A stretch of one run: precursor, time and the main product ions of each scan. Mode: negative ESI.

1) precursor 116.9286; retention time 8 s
ms2 = [
    (116.929, 100)
]

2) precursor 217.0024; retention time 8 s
ms2 = [
    (174.992, 100)
]

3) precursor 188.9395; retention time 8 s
ms2 = [
    (126.904, 100)
]

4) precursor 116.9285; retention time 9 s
ms2 = [
    (116.928, 100),
    (100.926, 48)
]

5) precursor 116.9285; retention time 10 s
ms2 = [
    (116.928, 100)
]

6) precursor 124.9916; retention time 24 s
ms2 = [
    (124.991, 100)
]

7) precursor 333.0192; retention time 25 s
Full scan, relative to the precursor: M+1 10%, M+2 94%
ms2 = [
    (124.992, 100)
]

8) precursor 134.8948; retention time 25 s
ms2 = [
    (134.896, 100),
    (100.925, 23)
]

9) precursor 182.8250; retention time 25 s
ms2 = [
    (124.992, 100),
    (106.981, 17)
]

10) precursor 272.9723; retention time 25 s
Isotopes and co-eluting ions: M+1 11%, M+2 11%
ms2 = [
    (124.992, 100)
]

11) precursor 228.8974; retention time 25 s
ms2 = [
    (124.991, 100)
]

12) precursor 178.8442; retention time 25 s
ms2 = [
    (178.845, 100)
]

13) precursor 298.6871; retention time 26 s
ms2 = [
    (254.092, 44),
    (253.093, 100),
    (138.875, 50),
    (124.992, 49),
    (119.035, 41),
    (113.026, 39)
]

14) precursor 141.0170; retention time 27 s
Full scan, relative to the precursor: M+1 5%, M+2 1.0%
ms2 = [
    (140.873, 100)
]

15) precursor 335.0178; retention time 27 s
ms2 = [
    (278.010, 20),
    (253.092, 70),
    (250.956, 22),
    (196.831, 22),
    (141.018, 22),
    (138.876, 22),
    (136.878, 100),
    (126.905, 40),
    (124.993, 23),
    (101.023, 31)
]

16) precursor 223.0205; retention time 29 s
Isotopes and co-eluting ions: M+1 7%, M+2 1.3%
ms2 = [
    (141.017, 100),
    (140.874, 78)
]

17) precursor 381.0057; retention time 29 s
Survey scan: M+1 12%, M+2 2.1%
ms2 = [
    (126.905, 100)
]

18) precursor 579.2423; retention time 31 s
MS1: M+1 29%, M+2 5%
ms2 = [
    (160.922, 4),
    (126.905, 100)
]

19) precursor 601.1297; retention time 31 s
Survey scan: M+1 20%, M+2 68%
ms2 = [
    (354.998, 18),
    (349.026, 34),
    (347.027, 100),
    (346.822, 22),
    (311.040, 56),
    (264.815, 30),
    (262.822, 23),
    (218.831, 43),
    (138.876, 23),
    (126.905, 22)
]

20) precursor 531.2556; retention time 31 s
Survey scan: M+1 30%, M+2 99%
ms2 = [
    (513.028, 13),
    (311.046, 13),
    (276.821, 18),
    (276.788, 25),
    (218.831, 27),
    (184.863, 15),
    (184.820, 15),
    (138.875, 60),
    (136.878, 41),
    (126.906, 100)
]

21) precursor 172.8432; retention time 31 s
ms2 = [
    (172.843, 68),
    (170.845, 52),
    (135.052, 9),
    (135.034, 7),
    (134.047, 14),
    (130.890, 26),
    (130.088, 13),
    (128.893, 100),
    (126.896, 70),
    (125.934, 8)
]

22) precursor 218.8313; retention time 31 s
ms2 = [
    (174.841, 69),
    (172.843, 100),
    (126.905, 31)
]

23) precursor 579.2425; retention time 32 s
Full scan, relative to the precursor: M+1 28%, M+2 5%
ms2 = [
    (160.922, 3),
    (126.905, 100)
]

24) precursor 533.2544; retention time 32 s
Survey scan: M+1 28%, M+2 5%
ms2 = [
    (415.024, 45),
    (393.042, 48),
    (335.080, 42),
    (311.042, 66),
    (174.840, 48),
    (140.873, 36),
    (138.876, 89),
    (136.876, 49),
    (126.905, 68),
    (116.973, 100)
]

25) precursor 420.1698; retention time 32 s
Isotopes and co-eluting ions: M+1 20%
ms2 = [
    (362.994, 56),
    (275.867, 57),
    (243.092, 48),
    (174.993, 83),
    (166.018, 65),
    (127.002, 49),
    (126.904, 100)
]

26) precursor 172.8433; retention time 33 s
ms2 = [
    (172.844, 100),
    (170.843, 25),
    (134.045, 33),
    (132.983, 15),
    (130.890, 25),
    (128.904, 18),
    (128.893, 94),
    (126.897, 100),
    (113.239, 22)
]

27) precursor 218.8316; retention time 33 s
ms2 = [
    (174.993, 6),
    (174.841, 62),
    (172.843, 100),
    (126.905, 28)
]

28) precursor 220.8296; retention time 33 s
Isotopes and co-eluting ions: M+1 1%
ms2 = [
    (220.831, 6),
    (180.921, 4),
    (136.879, 4),
    (126.905, 100)
]

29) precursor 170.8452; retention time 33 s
ms2 = [
    (170.848, 20),
    (134.048, 37),
    (128.892, 33),
    (126.920, 14),
    (126.895, 100)
]

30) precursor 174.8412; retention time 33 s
ms2 = [
    (172.841, 49),
    (130.890, 35),
    (128.894, 100),
    (114.971, 21)
]

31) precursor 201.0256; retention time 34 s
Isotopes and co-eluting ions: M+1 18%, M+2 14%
ms2 = [
    (157.036, 100),
    (114.046, 28),
    (113.045, 80)
]

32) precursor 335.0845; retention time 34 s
ms2 = [
    (275.065, 25),
    (253.090, 74),
    (206.983, 24),
    (192.958, 42),
    (143.036, 21),
    (141.006, 100),
    (119.036, 37),
    (119.032, 27),
    (113.025, 28),
    (101.026, 42)
]

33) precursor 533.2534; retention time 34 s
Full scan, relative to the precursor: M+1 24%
ms2 = [
    (474.984, 98),
    (415.011, 81),
    (393.034, 82),
    (355.015, 77),
    (335.087, 81),
    (217.004, 86),
    (196.889, 89),
    (140.873, 98),
    (138.875, 100),
    (136.877, 91)
]

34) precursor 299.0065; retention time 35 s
ms2 = [
    (253.094, 21),
    (217.003, 100),
    (174.993, 62),
    (173.013, 20),
    (161.045, 8),
    (159.017, 9),
    (143.037, 7),
    (132.981, 8),
    (119.032, 7)
]

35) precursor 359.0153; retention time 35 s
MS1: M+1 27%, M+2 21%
ms2 = [
    (312.030, 15),
    (217.004, 100),
    (201.023, 30),
    (174.994, 38),
    (173.014, 23),
    (136.877, 11),
    (126.907, 15)
]

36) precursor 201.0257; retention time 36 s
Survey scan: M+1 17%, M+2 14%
ms2 = [
    (158.037, 14),
    (157.035, 100),
    (113.047, 18)
]

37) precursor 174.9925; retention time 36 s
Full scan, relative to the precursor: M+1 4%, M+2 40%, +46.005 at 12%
ms2 = [
    (131.005, 100)
]

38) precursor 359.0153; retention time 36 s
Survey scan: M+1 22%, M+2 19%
ms2 = [
    (218.832, 10),
    (217.004, 100),
    (201.025, 61),
    (189.003, 8),
    (174.994, 33),
    (173.014, 7),
    (134.971, 10),
    (126.905, 8),
    (102.958, 9)
]

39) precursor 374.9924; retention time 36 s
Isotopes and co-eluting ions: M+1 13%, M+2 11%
ms2 = [
    (313.017, 10),
    (294.905, 8),
    (266.925, 11),
    (218.010, 8),
    (217.004, 100),
    (173.011, 9),
    (126.905, 15)
]

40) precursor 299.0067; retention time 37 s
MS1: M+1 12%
ms2 = [
    (253.095, 11),
    (217.003, 100),
    (201.022, 7),
    (174.993, 46),
    (173.015, 20),
    (159.014, 8),
    (156.980, 8),
    (147.990, 8),
    (126.905, 12),
    (119.035, 24)
]

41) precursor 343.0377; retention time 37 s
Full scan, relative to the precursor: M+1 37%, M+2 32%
ms2 = [
    (203.019, 24),
    (202.985, 14),
    (202.027, 33),
    (201.026, 100),
    (158.041, 14),
    (157.037, 25),
    (138.875, 16)
]

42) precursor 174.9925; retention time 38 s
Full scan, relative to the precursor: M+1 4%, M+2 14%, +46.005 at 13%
ms2 = [
    (132.982, 100)
]

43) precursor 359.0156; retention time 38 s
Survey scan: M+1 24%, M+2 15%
ms2 = [
    (217.004, 100),
    (201.026, 31),
    (174.991, 13),
    (157.037, 10)
]

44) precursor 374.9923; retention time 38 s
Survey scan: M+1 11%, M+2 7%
ms2 = [
    (277.060, 16),
    (217.003, 100),
    (126.906, 18)
]

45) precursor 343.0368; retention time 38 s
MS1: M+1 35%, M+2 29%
ms2 = [
    (202.982, 9),
    (201.026, 100),
    (161.047, 9),
    (157.038, 15)
]

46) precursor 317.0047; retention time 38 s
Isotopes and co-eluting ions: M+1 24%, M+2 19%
ms2 = [
    (217.004, 39),
    (160.016, 28),
    (159.015, 100)
]

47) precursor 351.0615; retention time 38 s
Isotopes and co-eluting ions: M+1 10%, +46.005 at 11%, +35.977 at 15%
ms2 = [
    (156.983, 100)
]

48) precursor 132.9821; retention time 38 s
ms2 = [
    (107.036, 100)
]

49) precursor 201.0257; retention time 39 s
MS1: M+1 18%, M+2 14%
ms2 = [
    (158.036, 26),
    (157.036, 100),
    (141.005, 10),
    (113.046, 14)
]

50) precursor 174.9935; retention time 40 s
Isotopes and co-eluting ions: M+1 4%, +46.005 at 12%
ms2 = [
    (114.972, 100)
]

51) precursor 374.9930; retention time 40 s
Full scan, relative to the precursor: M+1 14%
ms2 = [
    (217.004, 100),
    (181.876, 13),
    (174.992, 19),
    (173.011, 14)
]

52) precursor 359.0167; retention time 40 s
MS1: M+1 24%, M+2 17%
ms2 = [
    (217.003, 100),
    (202.986, 8),
    (202.024, 8),
    (201.027, 29)
]

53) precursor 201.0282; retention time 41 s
ms2 = [
    (158.037, 29),
    (157.036, 100)
]

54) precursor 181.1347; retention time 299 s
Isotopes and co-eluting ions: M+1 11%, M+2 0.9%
ms2 = [
    (118.945, 100)
]

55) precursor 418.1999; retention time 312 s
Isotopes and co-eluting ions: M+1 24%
ms2 = [
    (418.197, 100),
    (190.099, 86)
]

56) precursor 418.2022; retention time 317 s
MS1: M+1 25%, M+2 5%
ms2 = [
    (418.200, 100),
    (163.091, 54)
]

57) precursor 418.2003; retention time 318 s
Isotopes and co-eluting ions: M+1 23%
ms2 = [
    (418.201, 100),
    (190.099, 98)
]

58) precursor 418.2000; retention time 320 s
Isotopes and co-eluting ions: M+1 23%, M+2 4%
ms2 = [
    (418.204, 100),
    (337.206, 48),
    (310.127, 36),
    (252.088, 38),
    (201.119, 40),
    (190.100, 49),
    (163.087, 60),
    (146.072, 31)
]

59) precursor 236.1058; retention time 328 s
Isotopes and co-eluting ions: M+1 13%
ms2 = [
    (236.107, 71),
    (192.116, 85),
    (191.112, 55),
    (177.093, 100)
]

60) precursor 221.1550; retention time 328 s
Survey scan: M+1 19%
ms2 = [
    (221.154, 100),
    (220.149, 52)
]

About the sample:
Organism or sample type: Asparagopsis taxiformis
Instrument: Bruker timsTOF
Sampling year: 2022
Time: Winter
Material: gametophyte thalli
Run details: fractiontype: I'; sample source: sample
Project: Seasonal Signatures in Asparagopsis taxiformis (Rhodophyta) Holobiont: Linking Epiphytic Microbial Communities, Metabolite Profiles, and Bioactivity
